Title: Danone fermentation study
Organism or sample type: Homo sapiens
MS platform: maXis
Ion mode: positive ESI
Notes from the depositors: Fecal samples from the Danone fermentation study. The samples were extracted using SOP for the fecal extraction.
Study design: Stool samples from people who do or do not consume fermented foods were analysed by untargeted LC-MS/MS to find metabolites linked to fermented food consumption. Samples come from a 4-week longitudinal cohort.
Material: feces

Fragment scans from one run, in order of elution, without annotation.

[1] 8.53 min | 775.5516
99.0800 (27), 101.0987 (13), 117.0908 (100), 118.0943 (13), 173.1184 (15), 175.1335 (78), 176.1327 (16), 186.1241 (43), 215.1449 (58), 233.1747 (65), 244.1628 (37), 270.7146 (15), 291.2177 (18), 302.2097 (41), 331.2274 (14), 332.2335 (17), 389.2564 (20), 429.2804 (15), 447.2899 (20), 505.3344 (17), 506.3463 (15), 563.3837 (15), 621.4221 (14), 677.4327 (12), 679.4642 (19), 693.9893 (22), 719.4951 (12), 773.5415 (17)

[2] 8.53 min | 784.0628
99.0836 (9), 115.0749 (7), 117.0922 (39), 175.1314 (36), 186.1304 (7), 215.1457 (14), 233.1808 (11), 244.1703 (27), 255.1530 (8), 302.2092 (11), 313.1996 (8), 371.2408 (9), 389.2511 (14), 429.2740 (7), 448.2983 (8), 505.3362 (15), 506.3427 (7), 563.3860 (10), 621.4141 (7), 679.4792 (11), 719.5054 (7), 737.4838 (7), 750.5775 (11), 775.5446 (20), 781.4506 (8), 781.5803 (26), 782.0783 (10), 784.0675 (100)

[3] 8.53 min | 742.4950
87.0432 (20), 99.0780 (16), 101.0986 (10), 117.0887 (12), 157.1274 (7), 233.1710 (8), 267.1772 (8), 286.8549 (6), 287.1768 (6), 313.1988 (8), 389.2611 (6), 467.3165 (11), 496.3252 (6), 583.3978 (7), 621.4207 (12), 622.4257 (6), 661.4586 (6), 679.4673 (8), 720.4903 (8), 737.4986 (17), 738.4988 (9), 739.5150 (10), 739.5745 (8), 739.6198 (7), 740.0220 (25), 740.5266 (26), 742.4930 (100)

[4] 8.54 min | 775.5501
81.0311 (16), 87.0441 (11), 99.0793 (26), 101.0959 (32), 115.0767 (22), 117.0902 (100), 157.1204 (24), 175.1331 (92), 176.1343 (11), 186.1243 (69), 215.1450 (59), 233.1772 (45), 244.1653 (63), 273.1870 (51), 291.2162 (26), 302.2054 (43), 302.7108 (17), 331.2289 (25), 349.2577 (12), 389.2532 (21), 447.2953 (28), 505.3319 (34), 563.3707 (16), 621.4178 (17), 679.4647 (17), 694.0010 (25), 737.4952 (13), 738.5123 (12)

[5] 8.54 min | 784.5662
87.0426 (9), 99.0764 (6), 117.0902 (35), 175.1325 (41), 186.1303 (13), 215.1495 (20), 233.1744 (15), 273.1859 (7), 299.7379 (6), 302.2031 (8), 331.2115 (13), 389.2505 (10), 447.2898 (17), 487.3271 (8), 505.3374 (18), 563.3727 (18), 564.3698 (6), 621.4191 (15), 622.4255 (8), 679.4631 (13), 737.5041 (9), 775.5617 (8), 776.0560 (11), 781.5811 (15), 782.0764 (13), 782.5880 (11), 783.0461 (8), 784.5644 (100)

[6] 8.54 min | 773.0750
81.0295 (17), 87.0465 (13), 99.0787 (33), 101.0965 (21), 115.0735 (20), 117.0907 (100), 175.1319 (94), 186.1236 (33), 215.1454 (47), 233.1753 (33), 244.1666 (45), 270.7110 (14), 273.1843 (36), 291.2173 (13), 302.2062 (18), 302.7073 (12), 313.1931 (16), 331.2328 (28), 360.2521 (36), 371.2378 (17), 389.2550 (25), 447.2925 (31), 505.3363 (32), 563.3821 (36), 621.4202 (18), 679.4553 (26), 770.5403 (14), 770.6726 (11)

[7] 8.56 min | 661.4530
80.9630 (5), 82.0752 (3), 87.0459 (6), 100.0882 (5), 157.1265 (3), 160.1165 (3), 175.1348 (4), 200.1237 (5), 206.1368 (6), 264.1725 (4), 292.2215 (4), 293.7065 (4), 338.1065 (5), 387.2928 (4), 396.3610 (5), 413.1987 (4), 569.7244 (5), 574.8058 (4), 607.3746 (4), 639.4299 (4), 644.4584 (5), 649.5812 (4), 658.5349 (4), 658.9247 (6), 658.9749 (9), 659.4506 (8), 659.5120 (6), 661.4499 (100)

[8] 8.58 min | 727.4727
81.0313 (5), 87.0443 (18), 88.0461 (2), 99.0801 (4), 101.0936 (3), 108.0853 (3), 117.0905 (7), 157.1195 (4), 166.1279 (2), 175.1361 (6), 176.1360 (2), 200.1238 (2), 203.1247 (2), 206.1410 (2), 215.1465 (3), 229.1453 (5), 233.1725 (6), 244.1618 (2), 258.1617 (3), 291.2183 (3), 337.0995 (3), 447.2943 (2), 685.4470 (2), 704.4705 (4), 704.9732 (4), 724.9956 (32), 725.4948 (24), 727.4744 (100)

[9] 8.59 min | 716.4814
87.0442 (100), 103.0991 (6), 117.0921 (10), 145.0850 (9), 159.1405 (10), 179.1082 (9), 186.1217 (6), 200.1205 (26), 201.1235 (6), 203.1248 (26), 204.1398 (5), 229.1495 (10), 233.1713 (7), 235.1641 (6), 258.1693 (6), 261.1626 (7), 337.1014 (16), 403.2491 (10), 435.2908 (8), 488.2969 (6), 546.3907 (6), 591.3624 (5), 619.4090 (8), 697.5457 (6), 707.4568 (6), 712.9651 (7), 713.4846 (8), 714.5710 (6)

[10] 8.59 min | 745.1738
81.0298 (5), 101.0943 (10), 115.0741 (6), 117.0928 (6), 175.1284 (6), 215.1438 (5), 233.1737 (9), 244.1656 (6), 267.1789 (5), 273.1841 (8), 344.9038 (5), 409.2650 (5), 447.2997 (6), 467.3070 (8), 505.3366 (9), 563.3744 (6), 583.4026 (7), 621.4327 (6), 679.4612 (10), 737.5293 (7), 741.4863 (15), 741.9948 (6), 742.4854 (18), 742.9930 (11), 743.1890 (14), 743.4601 (8), 743.5292 (13), 745.1805 (100)

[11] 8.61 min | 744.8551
87.0451 (11), 99.0806 (9), 101.0949 (5), 115.0747 (5), 117.0903 (14), 157.1208 (5), 175.1335 (12), 186.1226 (6), 215.1421 (7), 233.1783 (8), 244.1685 (5), 267.1782 (4), 273.1835 (5), 305.8764 (5), 409.2689 (8), 438.2906 (5), 447.2937 (6), 467.3102 (4), 496.3397 (4), 621.4216 (5), 679.4614 (5), 737.5083 (6), 741.4719 (6), 741.9910 (7), 742.4924 (11), 742.9998 (9), 743.1898 (17), 744.8459 (100)

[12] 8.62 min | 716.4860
81.0331 (15), 87.0432 (100), 88.0496 (7), 117.0853 (16), 121.0263 (8), 133.0870 (10), 145.0869 (9), 200.1175 (27), 203.1223 (9), 204.1330 (14), 207.0993 (8), 215.1431 (9), 229.1440 (6), 258.1581 (7), 262.2532 (7), 269.1373 (6), 287.6870 (9), 309.0681 (8), 325.1339 (6), 365.1436 (8), 403.2078 (6), 457.3026 (6), 476.2915 (8), 515.3228 (8), 575.5170 (7), 712.9672 (8), 713.4912 (6), 713.5394 (11)

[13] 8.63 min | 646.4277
89.0595 (7), 99.0791 (9), 115.0701 (4), 117.0934 (5), 157.1220 (11), 175.1268 (7), 177.0695 (5), 203.1271 (5), 206.1378 (5), 235.1526 (5), 264.1813 (9), 293.1979 (6), 295.2784 (5), 337.1030 (59), 338.1221 (5), 365.1352 (5), 430.9680 (5), 477.3574 (7), 491.3628 (5), 601.3838 (6), 623.4373 (8), 623.9257 (6), 643.2152 (4), 643.4062 (7), 643.4690 (10), 643.9484 (11), 644.4561 (22), 646.4297 (100)

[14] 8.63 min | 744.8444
81.0308 (9), 99.0790 (9), 115.0764 (9), 117.0897 (14), 157.1211 (6), 175.1349 (6), 186.1232 (9), 215.1424 (7), 233.1750 (6), 273.1826 (8), 313.2024 (7), 325.2184 (9), 337.1027 (6), 363.9171 (7), 389.2551 (7), 438.2948 (11), 438.7846 (5), 447.2906 (7), 467.3077 (7), 487.3176 (7), 496.3416 (8), 679.4597 (8), 737.5056 (12), 737.8511 (7), 738.4968 (6), 742.4977 (10), 743.1964 (20), 744.8429 (100)

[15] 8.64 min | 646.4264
99.0782 (5), 113.0945 (4), 113.8558 (6), 157.1208 (6), 177.1220 (4), 203.1298 (4), 218.9229 (4), 235.1251 (6), 293.2008 (12), 295.1927 (4), 335.2169 (5), 337.1047 (70), 337.2718 (4), 338.1132 (4), 371.2468 (6), 391.2995 (4), 411.2810 (7), 413.3785 (4), 421.2362 (4), 429.2775 (4), 545.3870 (4), 643.4619 (4), 643.5046 (5), 643.5789 (5), 643.9500 (24), 644.4554 (24), 644.5240 (6), 646.4302 (100)

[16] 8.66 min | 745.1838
87.0452 (4), 99.0793 (8), 101.0946 (4), 115.0742 (4), 117.0908 (12), 157.1043 (6), 175.1321 (8), 186.1264 (6), 247.8279 (4), 267.1760 (4), 389.2478 (3), 409.2721 (5), 429.2891 (5), 447.2952 (8), 496.3271 (4), 505.3435 (5), 563.3759 (7), 621.4254 (5), 679.4598 (7), 737.5134 (5), 738.5210 (6), 741.4810 (4), 741.5455 (5), 742.8411 (4), 743.1973 (11), 743.3893 (3), 743.5262 (14), 745.1797 (100)

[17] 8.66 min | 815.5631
87.0449 (4), 117.0907 (4), 175.1300 (6), 186.1238 (3), 224.1678 (3), 233.1763 (7), 242.2942 (3), 247.9400 (3), 255.1625 (4), 281.1239 (3), 283.2057 (3), 321.1981 (3), 337.1079 (4), 365.1347 (5), 447.2979 (6), 505.3549 (3), 657.6546 (3), 679.4603 (4), 715.5573 (3), 811.3459 (3), 811.5328 (4), 812.4440 (3), 812.6406 (3), 813.0863 (10), 813.5097 (4), 813.5773 (17), 814.0594 (4), 815.5604 (100)

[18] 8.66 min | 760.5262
87.0447 (93), 108.0857 (20), 115.0726 (25), 117.0891 (37), 157.1242 (28), 159.1399 (16), 175.1308 (29), 200.1215 (18), 215.1690 (15), 217.1800 (18), 229.1465 (37), 233.1724 (54), 258.1661 (18), 293.2069 (15), 311.8776 (15), 337.1026 (28), 338.1047 (29), 375.0143 (15), 417.2484 (26), 445.2254 (22), 649.4151 (18), 756.5259 (21), 756.9971 (46), 757.4412 (21), 757.5148 (100), 757.5759 (18), 758.0111 (76), 758.5195 (40)

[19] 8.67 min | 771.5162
87.0430 (9), 99.0774 (6), 101.0946 (6), 115.0736 (5), 117.0907 (11), 157.1193 (5), 175.1319 (10), 185.1182 (5), 186.1262 (8), 214.1363 (6), 233.1728 (6), 235.1588 (4), 244.1645 (6), 273.1891 (6), 287.1841 (4), 291.2198 (4), 302.2094 (6), 447.2884 (7), 505.3390 (4), 563.3742 (4), 621.4241 (4), 749.0151 (5), 768.5300 (4), 768.5721 (4), 769.0359 (39), 769.5296 (20), 769.6818 (8), 771.5193 (100)

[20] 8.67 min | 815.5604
108.0860 (2), 115.0752 (2), 117.0893 (7), 157.1176 (2), 175.1351 (4), 184.0744 (2), 215.1427 (2), 244.1674 (2), 291.2164 (2), 302.2032 (2), 337.1054 (3), 447.2950 (2), 505.3403 (2), 563.3834 (3), 727.9841 (3), 737.5128 (2), 793.5396 (2), 795.5150 (2), 804.5653 (2), 805.0770 (2), 805.5806 (2), 812.4289 (2), 812.5521 (2), 812.6500 (2), 813.0797 (13), 813.5829 (23), 813.8898 (2), 815.5609 (100)

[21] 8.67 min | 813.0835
117.0891 (100), 158.1332 (17), 175.1315 (26), 233.1772 (20), 249.1785 (18), 273.1906 (17), 302.7076 (19), 331.2321 (16), 337.0987 (16), 365.1406 (27), 407.2986 (19), 472.3186 (16), 505.3403 (29), 563.3747 (20), 641.2715 (16), 719.4808 (16), 727.9839 (16), 737.4988 (39), 809.4713 (94), 809.5696 (21), 810.4656 (78), 810.5900 (29), 810.9192 (17), 811.1648 (18), 811.4934 (45), 811.5818 (45), 813.0771 (92)

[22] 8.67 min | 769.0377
87.0434 (26), 99.0822 (13), 108.0851 (14), 117.0946 (17), 137.1311 (8), 175.1359 (16), 179.0042 (9), 185.1207 (8), 200.1204 (11), 203.1307 (12), 210.9881 (8), 229.1395 (15), 233.1802 (14), 258.1658 (13), 262.1992 (13), 325.2163 (9), 337.1073 (9), 503.3267 (9), 621.4418 (9), 679.4622 (10), 748.5214 (42), 749.0204 (9), 749.5270 (15), 750.5269 (11), 765.5078 (18), 766.5690 (11), 766.9904 (11), 769.0412 (100)

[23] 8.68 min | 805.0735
81.0318 (12), 101.0951 (20), 115.0719 (14), 117.0916 (100), 157.1245 (13), 175.1333 (36), 176.1393 (13), 186.1231 (27), 215.1413 (24), 233.1708 (27), 244.1683 (65), 270.7039 (14), 302.2041 (24), 302.7090 (15), 331.2223 (12), 337.1056 (22), 341.0115 (13), 389.2526 (14), 545.3619 (12), 635.4532 (12), 679.4786 (15), 680.4574 (12), 725.4926 (11), 801.5480 (15), 802.4689 (11), 802.5547 (11), 803.2036 (13), 803.5162 (13)

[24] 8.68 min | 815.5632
81.0292 (1), 117.0908 (4), 118.0999 (1), 157.1021 (2), 175.1276 (2), 215.1453 (3), 226.1652 (1), 233.1719 (3), 244.1658 (2), 273.1894 (2), 313.2015 (1), 337.1035 (3), 360.7518 (1), 365.1334 (2), 389.2628 (1), 447.2880 (1), 506.3478 (1), 545.3619 (1), 563.3699 (2), 679.4727 (1), 737.5018 (1), 805.0648 (3), 812.1162 (1), 812.5470 (1), 812.5892 (2), 813.0858 (20), 813.5897 (23), 815.5626 (100)

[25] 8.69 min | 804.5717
99.0777 (11), 115.0750 (13), 117.0921 (100), 118.0961 (9), 157.1218 (12), 175.1342 (49), 186.1213 (29), 215.1464 (20), 233.1714 (34), 235.0187 (9), 244.1627 (23), 270.7146 (13), 273.1837 (23), 291.2168 (13), 302.2061 (20), 313.1945 (10), 331.7346 (9), 355.0276 (9), 360.2477 (11), 389.2482 (14), 447.2857 (12), 505.3344 (12), 505.3841 (9), 561.3680 (11), 621.4134 (20), 737.4985 (15), 801.5626 (10), 804.5659 (9)

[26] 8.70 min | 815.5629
81.0304 (2), 87.0468 (1), 99.0782 (2), 117.0903 (4), 157.1012 (1), 175.1322 (3), 176.1371 (1), 215.1476 (2), 233.1745 (2), 244.1630 (1), 273.1868 (2), 302.2029 (2), 331.2123 (1), 337.1010 (1), 355.0298 (2), 447.2940 (2), 505.3381 (1), 563.3682 (1), 621.4192 (1), 679.4725 (1), 727.4296 (1), 795.5382 (1), 796.5504 (1), 812.0748 (1), 812.5689 (1), 813.0801 (17), 813.5851 (15), 815.5617 (100)

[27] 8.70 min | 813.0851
81.0333 (6), 87.0450 (15), 117.0916 (33), 139.0755 (6), 175.1314 (15), 186.1244 (15), 215.1456 (9), 273.6942 (6), 302.7021 (10), 331.2100 (8), 371.2426 (7), 389.2494 (23), 407.3034 (7), 447.3003 (8), 497.3206 (6), 505.3342 (12), 545.3668 (10), 563.3839 (16), 621.4183 (16), 679.4515 (9), 795.5451 (7), 805.0781 (7), 807.9492 (7), 809.0474 (8), 809.4598 (7), 810.5954 (8), 811.1048 (6), 813.0908 (100)

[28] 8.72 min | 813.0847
99.0806 (7), 117.0892 (26), 157.0990 (5), 175.1329 (22), 215.1452 (13), 273.1871 (13), 291.2156 (6), 302.2053 (5), 337.1036 (7), 355.0271 (5), 371.2354 (7), 389.2555 (16), 447.3001 (16), 503.3176 (6), 505.3392 (9), 563.3699 (12), 621.4196 (14), 622.4102 (5), 679.4763 (10), 680.4711 (8), 737.5013 (10), 777.5261 (5), 804.5813 (8), 809.5287 (6), 810.6092 (6), 811.1075 (7), 811.5767 (6), 813.0887 (100)

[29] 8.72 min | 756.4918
87.0442 (14), 117.0921 (4), 175.1314 (2), 185.1240 (1), 185.1531 (2), 200.1198 (2), 203.1292 (3), 214.1413 (2), 229.1395 (3), 258.1640 (2), 337.1056 (8), 359.2019 (1), 417.2504 (2), 441.3057 (2), 475.2958 (2), 694.5685 (2), 704.9692 (2), 707.4569 (2), 733.4868 (8), 733.9919 (6), 734.4879 (3), 753.0433 (2), 753.5677 (3), 754.0139 (27), 754.3702 (2), 754.5145 (18), 754.6089 (2), 756.4956 (100)

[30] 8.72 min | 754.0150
81.0298 (7), 87.0438 (79), 117.0896 (19), 175.1396 (6), 183.0627 (7), 200.1225 (12), 203.1280 (15), 229.1411 (10), 284.7050 (7), 293.1993 (5), 337.1045 (28), 338.1123 (11), 359.1975 (8), 475.2911 (7), 503.3121 (5), 509.1219 (5), 661.4570 (6), 704.5543 (5), 705.4716 (6), 707.4463 (6), 711.9698 (5), 733.4953 (17), 733.9914 (30), 734.4963 (10), 750.5380 (11), 751.5314 (30), 752.0455 (23), 754.0118 (100)

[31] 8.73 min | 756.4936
81.0319 (5), 87.0434 (20), 99.0790 (2), 145.0870 (1), 200.1221 (4), 203.1289 (3), 229.1426 (2), 244.1693 (2), 258.1639 (4), 319.2097 (1), 337.1031 (9), 338.1083 (3), 365.1359 (2), 399.2328 (1), 417.2371 (1), 475.2863 (1), 649.4040 (1), 675.4579 (1), 707.4502 (1), 733.4905 (2), 733.9935 (2), 734.5122 (1), 746.5239 (1), 752.5356 (2), 753.5627 (1), 754.0179 (39), 754.5179 (26), 756.4937 (100)

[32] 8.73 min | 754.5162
81.0300 (15), 87.0444 (69), 115.0738 (5), 117.0907 (16), 203.1273 (14), 226.1184 (4), 229.1406 (11), 258.1604 (8), 261.1724 (16), 313.1789 (5), 337.1061 (25), 399.2408 (6), 411.3643 (5), 457.2803 (8), 496.3419 (5), 559.5170 (5), 581.9221 (5), 589.3524 (5), 711.9525 (7), 733.4904 (32), 733.9916 (12), 734.4952 (8), 747.4861 (8), 751.5522 (22), 752.0419 (18), 752.5035 (6), 754.5220 (100)

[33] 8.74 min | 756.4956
81.0323 (1), 87.0444 (15), 115.0745 (1), 117.0896 (2), 145.0829 (2), 186.1229 (2), 200.1206 (3), 229.1374 (2), 244.1716 (1), 258.1622 (2), 261.1681 (1), 287.1819 (2), 316.2087 (1), 337.0995 (7), 338.1082 (1), 365.1377 (1), 445.2277 (2), 533.3340 (1), 733.4924 (1), 733.9961 (3), 734.4939 (2), 753.0563 (1), 753.5077 (2), 753.5443 (1), 754.0171 (40), 754.1713 (2), 754.5166 (31), 756.4955 (100)

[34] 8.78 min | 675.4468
81.0303 (4), 87.0445 (4), 99.0782 (4), 115.1114 (3), 117.0924 (6), 141.0823 (4), 157.1221 (13), 175.8474 (4), 206.1322 (4), 235.1682 (4), 294.1649 (5), 331.2238 (4), 337.1034 (40), 351.2349 (4), 365.0876 (8), 365.1331 (84), 366.1412 (14), 419.3994 (4), 429.2756 (4), 466.1597 (5), 588.3641 (4), 588.8629 (4), 631.3994 (10), 652.4493 (7), 672.4584 (10), 672.9794 (23), 673.4680 (35), 675.4526 (100)

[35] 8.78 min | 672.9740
87.0417 (29), 99.0796 (31), 115.0830 (14), 115.9613 (14), 157.1204 (46), 184.8844 (17), 197.1216 (15), 206.1397 (42), 212.1980 (16), 213.1709 (17), 215.1590 (27), 235.1081 (20), 337.1008 (29), 350.0146 (20), 365.1411 (31), 417.2207 (14), 419.2371 (27), 483.3803 (14), 631.4137 (22), 652.4350 (14), 652.9421 (26), 663.3892 (17), 669.4229 (41), 669.5327 (20), 669.9317 (74), 670.4483 (54), 670.9170 (23), 672.9697 (100)

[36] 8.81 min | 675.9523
81.0329 (5), 117.0844 (8), 157.1209 (9), 175.1250 (3), 177.1177 (3), 244.7893 (3), 273.2067 (3), 332.2680 (4), 337.0060 (4), 337.0428 (3), 337.1059 (44), 338.1030 (5), 365.1349 (100), 366.1354 (13), 417.2153 (3), 429.2839 (4), 431.7870 (3), 590.2564 (3), 631.4012 (6), 632.4063 (6), 657.5063 (3), 672.4561 (9), 672.9698 (17), 673.4028 (4), 673.4695 (13), 673.5549 (3), 673.9742 (6), 675.9530 (67)

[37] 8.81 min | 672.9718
81.0291 (22), 99.0792 (48), 115.0765 (16), 157.1189 (36), 163.0691 (21), 267.1856 (17), 323.2276 (17), 337.1024 (23), 356.2618 (15), 365.1325 (32), 367.1407 (16), 407.3745 (18), 420.2399 (19), 470.3186 (17), 590.9698 (16), 596.8672 (17), 634.0901 (18), 660.9459 (21), 665.4315 (15), 669.4329 (100), 669.8708 (24), 669.9285 (67), 670.4435 (50), 670.5421 (18), 670.9477 (25), 670.9837 (32), 671.4438 (24), 672.9744 (69)

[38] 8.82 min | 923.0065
185.9495 (5), 229.9210 (5), 245.9371 (8), 246.9211 (7), 247.9312 (23), 248.9150 (4), 250.9112 (7), 299.9262 (8), 319.9336 (12), 321.9316 (16), 339.9409 (6), 341.9349 (9), 342.9185 (5), 433.9435 (6), 451.9527 (4), 453.9476 (8), 543.9675 (5), 545.9600 (8), 563.9685 (4), 565.9628 (22), 657.9723 (7), 675.9708 (4), 677.9769 (45), 678.9798 (7), 769.9910 (4), 789.9877 (63), 790.9932 (10), 923.0099 (100)

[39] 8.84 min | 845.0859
101.0690 (4), 117.0924 (6), 175.1334 (5), 215.8199 (5), 337.1026 (7), 338.1096 (7), 345.2039 (5), 365.1360 (23), 366.1387 (9), 447.2918 (5), 675.4529 (5), 675.9782 (6), 737.5209 (5), 808.0011 (38), 816.0596 (9), 840.8826 (11), 841.0941 (6), 841.2500 (8), 841.4304 (5), 841.5662 (10), 842.0136 (6), 842.0980 (18), 842.1483 (6), 842.2368 (5), 842.6143 (21), 843.1259 (6), 843.5836 (9), 845.0882 (100)

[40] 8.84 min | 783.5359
87.0440 (69), 88.0447 (8), 99.0771 (6), 115.0616 (7), 131.0751 (7), 203.1291 (16), 233.1688 (9), 258.1634 (14), 261.1763 (7), 366.3302 (5), 505.3139 (5), 647.5313 (5), 655.4601 (5), 675.9720 (6), 694.1628 (6), 712.3660 (7), 733.4879 (6), 735.4700 (5), 762.5090 (12), 763.0100 (16), 763.5100 (11), 777.1892 (6), 779.5406 (5), 780.5574 (12), 780.6121 (6), 781.0529 (13), 781.5125 (11), 783.5427 (100)

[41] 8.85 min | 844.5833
81.0304 (3), 87.0444 (2), 117.0885 (4), 175.1300 (5), 197.1118 (2), 233.1741 (4), 314.2135 (2), 331.7275 (2), 337.1010 (2), 365.1335 (7), 366.1303 (2), 465.3147 (2), 523.9531 (2), 679.4680 (2), 757.5040 (2), 807.9899 (10), 833.5775 (2), 840.6383 (3), 840.9173 (4), 841.2377 (5), 841.5336 (2), 841.5754 (4), 841.6824 (2), 841.9137 (3), 842.1085 (16), 842.5156 (3), 842.6104 (19), 844.5825 (100)

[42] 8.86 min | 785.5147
81.0320 (3), 87.0441 (23), 99.0793 (2), 115.0752 (2), 117.0904 (3), 175.1311 (3), 185.0972 (1), 200.1222 (4), 203.1268 (4), 258.1658 (6), 284.7085 (1), 287.1835 (3), 302.2153 (1), 337.1018 (2), 365.1407 (3), 533.3259 (2), 591.3665 (1), 591.4006 (1), 647.3958 (1), 699.4619 (1), 762.5247 (3), 763.0217 (4), 763.5083 (3), 781.5758 (2), 783.0372 (35), 783.2022 (2), 783.5427 (36), 785.5148 (100)

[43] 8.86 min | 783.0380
81.0297 (8), 87.0440 (69), 99.0834 (6), 145.0855 (12), 157.1199 (6), 200.1279 (7), 203.1279 (26), 229.1420 (18), 258.1591 (14), 261.1728 (7), 316.2050 (8), 321.2526 (6), 337.1081 (7), 417.2488 (10), 533.3365 (11), 733.4848 (10), 733.9980 (7), 762.4570 (6), 762.5069 (28), 763.0110 (21), 763.5163 (20), 779.0158 (6), 779.4724 (10), 779.5799 (6), 780.5550 (34), 781.0624 (18), 781.4737 (7), 783.0378 (100)

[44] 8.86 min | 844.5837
81.0303 (3), 117.0894 (3), 175.1318 (4), 186.1210 (3), 233.1747 (2), 244.1659 (1), 273.1886 (4), 365.1401 (4), 366.1360 (2), 389.2485 (2), 429.2805 (2), 447.2958 (2), 505.3403 (2), 505.3789 (2), 679.4584 (2), 795.5443 (2), 796.5515 (1), 808.0013 (10), 833.5892 (2), 840.8942 (2), 841.1245 (1), 841.2343 (3), 841.5823 (4), 841.9005 (3), 842.1030 (10), 842.6095 (18), 842.9991 (2), 844.5829 (100)

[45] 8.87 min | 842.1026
81.0315 (18), 87.0435 (11), 99.0803 (8), 117.0899 (22), 157.1048 (12), 175.1312 (14), 186.1267 (10), 215.1450 (8), 233.1761 (11), 291.2157 (10), 365.1389 (20), 429.2890 (7), 447.3022 (13), 476.3337 (7), 505.3401 (15), 545.3617 (8), 563.3790 (9), 621.4122 (8), 679.4678 (9), 737.5167 (7), 756.5018 (11), 833.5927 (7), 837.7404 (7), 839.5718 (17), 839.6253 (21), 840.2391 (7), 840.5919 (7), 842.1019 (100)

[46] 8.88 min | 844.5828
87.0455 (1), 101.0942 (1), 117.0907 (4), 175.1330 (3), 186.1236 (1), 244.1660 (3), 293.2101 (1), 331.2148 (1), 337.0988 (1), 365.1305 (1), 389.2557 (1), 447.2901 (2), 505.3344 (3), 563.3794 (1), 621.4137 (1), 679.4610 (2), 737.5023 (1), 796.5489 (1), 808.0064 (4), 833.5983 (1), 840.8878 (1), 841.1174 (1), 841.2223 (2), 841.5880 (3), 841.9276 (1), 842.1046 (18), 842.6050 (21), 844.5819 (100)

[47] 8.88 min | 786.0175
81.0311 (4), 87.0432 (24), 117.0879 (4), 145.0815 (2), 200.1214 (4), 203.1321 (3), 229.1405 (2), 255.1502 (2), 258.1646 (2), 287.1665 (2), 313.1954 (2), 314.1726 (2), 341.1911 (2), 399.2340 (2), 400.2422 (2), 417.2453 (2), 475.2885 (2), 631.4156 (2), 740.0165 (2), 762.5114 (7), 763.0106 (4), 763.5286 (3), 783.0383 (24), 783.5331 (31), 783.6137 (2), 784.0425 (13), 784.4343 (2), 786.0164 (100)

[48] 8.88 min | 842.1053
115.0761 (10), 117.0906 (35), 157.1219 (8), 175.1328 (24), 215.1402 (7), 244.1654 (22), 273.1871 (8), 302.1993 (7), 302.7091 (7), 337.1076 (11), 389.2550 (9), 407.2970 (9), 429.2804 (8), 447.2964 (12), 448.2854 (11), 505.3348 (21), 563.3799 (15), 619.4059 (10), 621.4180 (10), 662.4717 (7), 679.4613 (15), 737.4972 (18), 738.4979 (9), 834.1000 (12), 839.2417 (11), 839.6107 (12), 840.1223 (15), 842.1089 (100)

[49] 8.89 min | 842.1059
81.0316 (13), 115.0728 (6), 117.0914 (12), 175.1305 (15), 186.1207 (7), 227.1992 (6), 233.1757 (8), 244.1657 (8), 291.2164 (8), 302.2087 (6), 302.7114 (6), 365.1341 (8), 389.2528 (8), 447.3072 (8), 505.3356 (7), 563.3798 (10), 621.4171 (11), 735.4911 (5), 737.4951 (5), 795.5397 (6), 833.5907 (10), 834.1017 (6), 834.5892 (6), 839.5845 (14), 839.6241 (10), 839.9162 (6), 840.1276 (7), 842.1085 (100)

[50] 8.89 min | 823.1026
87.0461 (14), 99.0793 (25), 101.0975 (13), 115.0581 (12), 115.0746 (19), 117.0903 (100), 137.1058 (11), 166.1268 (16), 175.1300 (75), 204.1536 (24), 231.1600 (10), 233.1449 (14), 233.1750 (98), 262.1984 (16), 263.1844 (9), 291.2171 (35), 292.2113 (10), 337.0960 (16), 338.1069 (10), 349.2586 (14), 358.2686 (13), 367.2685 (10), 819.0863 (10), 819.5645 (12), 820.5366 (10), 821.1935 (10), 821.5276 (17), 821.5633 (22)

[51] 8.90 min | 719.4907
79.0663 (4), 81.0296 (4), 87.0430 (6), 99.0804 (7), 100.0853 (3), 117.0902 (7), 147.1140 (3), 157.1248 (4), 158.1262 (6), 166.1349 (3), 175.1330 (3), 204.1600 (3), 224.1685 (4), 233.1768 (6), 262.1939 (4), 264.1821 (6), 298.1728 (4), 307.1578 (3), 367.2664 (3), 371.2279 (3), 657.4755 (4), 664.4744 (3), 698.9763 (3), 717.0217 (18), 717.1379 (3), 717.2690 (3), 717.5087 (16), 719.4933 (100)
